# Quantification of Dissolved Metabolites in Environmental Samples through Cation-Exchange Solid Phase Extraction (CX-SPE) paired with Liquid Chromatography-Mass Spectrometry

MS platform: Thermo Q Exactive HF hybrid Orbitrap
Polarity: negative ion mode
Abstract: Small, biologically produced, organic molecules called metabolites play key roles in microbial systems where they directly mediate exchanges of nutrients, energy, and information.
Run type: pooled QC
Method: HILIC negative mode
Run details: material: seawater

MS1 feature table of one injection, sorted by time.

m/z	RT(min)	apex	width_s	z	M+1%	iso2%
131.034	0.06	1.3e5	6	-	-	-
63.991	0.08	2.6e5	5	-	-	-
101.023	0.08	2.4e5	9	-	-	-
215.068	0.08	2.3e5	3	-	-	-
228.052	0.08	1.6e5	4	-	-	-
187.098	0.08	1.5e5	6	-	-	-
194.988	0.08	1.5e5	5	-	-	-
165.019	0.09	2.7e5	7	-	-	-
98.955	0.09	2.0e5	6	-	-	-
99.008	0.09	1.8e5	4	-	-	-
146.024	0.09	1.8e5	24	-	-	-
115.039	0.09	1.5e5	14	-	-	-
129.019	0.09	1.2e5	5	-	-	-
118.917	0.09	1.2e5	7	-	-	-
113.023	0.09	1.1e5	12	-	-	-
148.112	0.09	1.1e5	17	-	-	-
162.982	0.09	9.9e4	15	-	-	-
103.039	0.09	7.2e4	36	-	-	-
127.039	0.09	6.4e4	33	-	-	-
92.995	0.09	5.6e4	5	-	-	-
153.055	0.09	5.4e4	4	-	-	-
164.021	0.09	5.2e4	7	-	-	-
211.276	0.11	1.3e5	14	-	-	-
212.878	0.11	1.1e5	7	-	-	-
89.023	0.13	1.6e5	45	-	-	-
173.056	0.13	1.6e5	4	-	-	-
68.024	0.13	7.6e4	9	-	-	-
198.954	0.13	5.8e4	6	-	-	-
152.035	0.13	4.9e4	44	-	-	-
135.044	0.13	4.0e4	8	-	-	-
82.960	0.14	1.1e5	9	-	-	-
157.086	0.14	6.0e4	10	-	-	-
171.102	0.14	5.5e4	10	-	-	-
91.980	0.14	5.0e4	8	-	-	-
121.040	0.16	2.6e5	23	-	-	-
184.062	0.16	2.1e5	21	-	-	-
158.046	0.16	2.1e5	4	-	-	-
142.040	0.16	1.7e5	4	-	-	-
228.089	0.16	1.5e5	4	-	-	-
104.024	0.16	1.4e5	13	-	-	-
115.029	0.16	1.4e5	3	-	-	-
174.067	0.16	1.4e5	4	-	-	-
155.036	0.16	1.3e5	4	-	-	-
203.093	0.16	1.3e5	4	-	-	-
204.089	0.16	1.3e5	10	-	-	-
117.045	0.16	1.3e5	13	-	-	-
243.100	0.16	1.3e5	9	-	-	-
158.072	0.16	1.3e5	22	-	-	-
188.057	0.16	1.3e5	20	-	-	-
237.090	0.16	1.2e5	4	-	-	-
239.105	0.16	1.2e5	9	-	-	-
164.082	0.16	1.2e5	13	-	-	-
230.105	0.16	1.1e5	4	-	-	-
227.105	0.16	1.1e5	8	-	-	-
201.089	0.16	1.1e5	3	-	-	-
147.056	0.16	1.0e5	4	-	-	-
193.073	0.16	9.9e4	5	-	-	-
252.101	0.16	9.1e4	8	-	-	-
185.046	0.16	8.9e4	10	-	-	-
172.051	0.16	8.3e4	8	-	-	-
229.084	0.16	8.2e4	9	-	-	-
205.073	0.16	8.2e4	17	-	-	-
121.059	0.16	7.2e4	22	-	-	-
181.051	0.16	6.9e4	5	-	-	-
207.088	0.16	6.5e4	29	-	-	-
257.116	0.16	6.3e4	29	-	-	-
182.047	0.16	6.1e4	29	-	-	-
215.094	0.16	6.0e4	29	-	-	-
149.071	0.16	5.7e4	25	-	-	-
138.943	0.16	5.5e4	6	-	-	-
227.325	0.16	5.5e4	5	-	-	-
254.105	0.16	5.1e4	8	-	-	-
217.073	0.16	5.0e4	5	-	-	-
177.041	0.16	4.9e4	23	-	-	-
135.019	0.16	4.7e4	6	-	-	-
151.070	0.16	4.6e4	32	-	-	-
84.990	0.16	3.6e4	9	-	-	-
211.914	0.16	3.4e4	10	-	-	-
167.053	0.17	1.3e5	8	-	-	-
95.975	0.17	1.2e5	75	-	-	-
255.100	0.17	8.3e4	19	-	-	-
337.331	0.17	7.4e4	87	-	-	-
240.089	0.17	6.3e4	21	-	-	-
135.035	0.17	5.5e4	15	-	-	-
164.035	0.17	5.5e4	75	-	-	-
212.130	0.19	9.0e4	9	-	-	-
61.036	0.19	7.2e4	18	-	-	-
179.093	0.19	5.5e4	20	-	-	-
269.116	0.19	4.5e4	20	-	-	-
254.116	0.19	4.2e4	11	-	-	-
153.066	0.19	4.1e4	29	-	-	-
127.014	0.21	4.7e4	7	-	-	-
94.040	0.24	1.7e5	6	-	-	-
188.094	0.24	1.5e5	22	-	-	-
148.062	0.24	1.4e5	21	-	-	-
211.074	0.24	1.0e5	10	-	-	-
200.057	0.24	9.5e4	21	-	-	-
117.091	0.24	8.5e4	54	-	-	-
192.089	0.24	7.6e4	20	-	-	-
215.105	0.24	6.6e4	7	-	-	-
170.046	0.24	6.6e4	23	-	-	-
160.070	0.24	6.5e4	25	-	-	-
164.057	0.24	5.8e4	23	-	-	-
112.051	0.24	5.5e4	27	-	-	-
241.218	0.24	5.2e4	57	-	-	-
137.054	0.24	4.8e4	27	-	-	-
61.004	0.24	4.6e4	8	-	-	-
176.065	0.24	4.2e4	7	-	-	-
326.188	0.24	3.8e4	11	-	-	-
107.037	0.25	1.4e5	14	-	-	-
187.073	0.25	9.7e4	10	-	-	-
176.094	0.25	6.6e4	34	-	-	-
98.955	0.25	4.6e4	10	-	-	-
112.003	0.25	3.6e4	13	-	-	-
220.084	0.27	4.7e4	12	-	-	-
474.287	0.27	3.9e4	9	-	-	-
187.081	0.29	5.0e4	30	-	-	-
157.011	0.30	8.1e4	32	-	-	-
176.057	0.32	7.8e4	34	-	-	-
96.044	0.32	5.0e4	28	-	-	-
124.059	0.32	4.1e4	21	-	-	-
207.050	0.32	4.0e4	6	-	-	-
139.975	0.32	3.6e4	18	-	-	-
135.044	0.32	3.5e4	6	-	-	-
82.048	0.32	3.3e4	10	-	-	-
250.037	0.33	2.5e5	303	-	-	-
167.053	0.33	1.6e5	18	-	-	-
191.094	0.33	1.3e5	19	-	-	-
133.059	0.33	1.2e5	20	-	-	-
146.054	0.33	9.0e4	4	-	-	-
172.070	0.33	6.7e4	15	-	-	-
212.018	0.33	6.6e4	67	-	-	-
282.111	0.33	5.9e4	11	-	-	-
119.048	0.33	5.7e4	20	-	-	-
134.046	0.33	5.3e4	23	-	-	-
285.271	0.33	5.1e4	37	-	-	-
227.057	0.33	5.0e4	16	-	-	-
175.098	0.33	4.1e4	20	-	-	-
150.001	0.33	3.5e4	6	-	-	-
188.082	0.33	3.3e4	5	-	-	-
119.061	0.35	2.1e5	22	-	-	-
176.082	0.35	1.1e5	14	-	-	-
197.083	0.35	5.7e4	11	-	-	-
159.030	0.35	5.4e4	22	-	-	-
214.109	0.35	5.1e4	18	-	-	-
116.959	0.35	5.0e4	41	-	-	-
149.054	0.35	5.0e4	20	-	-	-
241.121	0.35	4.5e4	8	-	-	-
264.101	0.35	4.4e4	17	-	-	-
125.899	0.35	4.3e4	33	-	-	-
135.038	0.35	4.1e4	13	-	-	-
129.045	0.35	3.9e4	19	-	-	-
230.068	0.35	3.8e4	12	-	-	-
108.032	0.35	3.7e4	22	-	-	-
215.082	0.36	4.2e4	7	-	-	-
395.091	0.36	3.8e4	8	-	-	-
242.105	0.40	6.9e4	34	-	-	-
215.105	0.40	5.9e4	19	-	-	-
132.039	0.40	5.2e4	19	-	-	-
181.051	0.40	4.4e4	11	-	-	-
218.068	0.40	4.2e4	10	-	-	-
111.044	0.40	4.1e4	48	-	-	-
196.064	0.41	1.1e5	7	-	-	-
134.059	0.41	9.8e4	12	-	-	-
108.039	0.41	9.7e4	19	-	-	-
166.957	0.41	8.3e4	22	-	-	-
131.043	0.41	7.9e4	10	-	-	-
158.054	0.41	5.6e4	7	-	-	-
227.301	0.41	5.1e4	4	-	-	-
254.105	0.41	5.0e4	6	-	-	-
269.104	0.41	4.7e4	54	-	-	-
254.116	0.41	4.5e4	6	-	-	-
76.987	0.43	1.1e5	13	-	-	-
266.117	0.43	5.9e4	13	-	-	-
176.046	0.43	5.3e4	18	-	-	-
135.019	0.43	4.5e4	10	-	-	-
219.088	0.43	4.5e4	19	-	-	-
64.006	0.43	4.4e4	4	-	-	-
68.024	0.43	3.6e4	12	-	-	-
217.084	0.43	3.6e4	4	-	-	-
181.073	0.43	3.5e4	7	-	-	-
74.961	0.43	3.5e4	11	-	-	-
267.100	0.43	3.4e4	13	-	-	-
185.058	0.43	3.3e4	8	-	-	-
122.967	0.44	2.0e5	67	-	-	-
188.939	0.44	1.0e5	39	-	-	-
144.975	0.44	7.0e4	44	-	-	-
228.932	0.44	5.3e4	28	-	-	-
148.070	0.46	4.2e4	17	-	-	-
215.010	0.48	3.6e4	32	-	-	-
149.060	0.48	3.5e4	7	-	-	-
226.181	0.49	3.4e4	26	-	-	-
145.983	0.49	3.4e4	28	-	-	-
312.012	0.51	8.2e4	74	-	-	-
162.959	0.51	7.6e4	34	-	-	-
129.030	0.51	4.3e4	36	-	-	-
93.972	0.51	3.5e4	7	-	-	-
147.019	0.52	4.1e4	77	-	-	-
381.204	0.55	1.5e5	76	-	-	-
257.240	0.55	5.0e4	82	-	-	-
